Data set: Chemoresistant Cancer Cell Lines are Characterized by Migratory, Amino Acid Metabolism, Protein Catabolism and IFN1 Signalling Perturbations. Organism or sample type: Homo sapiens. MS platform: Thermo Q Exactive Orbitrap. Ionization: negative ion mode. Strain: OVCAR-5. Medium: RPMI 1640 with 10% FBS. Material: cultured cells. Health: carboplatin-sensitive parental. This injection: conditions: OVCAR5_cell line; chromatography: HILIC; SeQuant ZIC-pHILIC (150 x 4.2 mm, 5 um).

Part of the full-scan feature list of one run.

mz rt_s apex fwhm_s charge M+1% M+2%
221.8616 415 5.5e5 19 - - -
743.4232 415 4.5e5 37 - - -
281.0592 415 4.3e5 14 - - -
739.4339 415 4.1e5 16 - - -
588.2039 415 3.8e5 49 - - -
265.1473 415 3.7e5 57 - - -
308.7959 415 3.5e5 13 - - -
404.6630 415 3.4e5 20 - - -
91.0219 415 3.3e5 15 - - -
200.1414 415 3.0e5 7 - - -
317.7619 415 2.8e5 25 - - -
149.0605 416 6.3e5 7 - - -
171.1024 416 6.2e5 24 - - -
579.5746 416 6.0e5 35 - - -
448.3062 416 5.6e5 9 - - -
753.5113 416 4.9e5 15 - - -
230.8271 416 4.7e5 19 - - -
174.0591 416 4.6e5 5 - - -
586.2069 416 4.2e5 15 - - -
664.5096 416 3.1e5 25 - - -
410.6901 416 3.0e5 15 - - -
235.1700 416 2.7e5 55 - - -
242.1866 417 2.2e6 6 - - -
171.0661 417 2.1e6 6 1 12 -
110.0245 417 6.2e5 6 - - -
569.2728 417 5.4e5 12 - - -
571.2875 417 3.5e5 14 - - -
164.0351 417 3.4e5 6 - - -
388.7265 417 3.2e5 26 - - -
713.4718 417 2.9e5 12 - - -
676.8874 417 2.9e5 5 - - -
142.0998 417 2.7e5 5 - - -
587.2007 418 1.5e6 22 - - -
407.6564 418 1.5e6 17 - - -
279.0804 418 1.4e6 5 - - -
288.1558 418 1.2e6 7 - - -
496.5893 418 1.1e6 18 - - -
579.5278 418 1.1e6 37 - - -
583.5242 418 1.1e6 35 - - -
679.5007 418 7.7e5 15 - - -
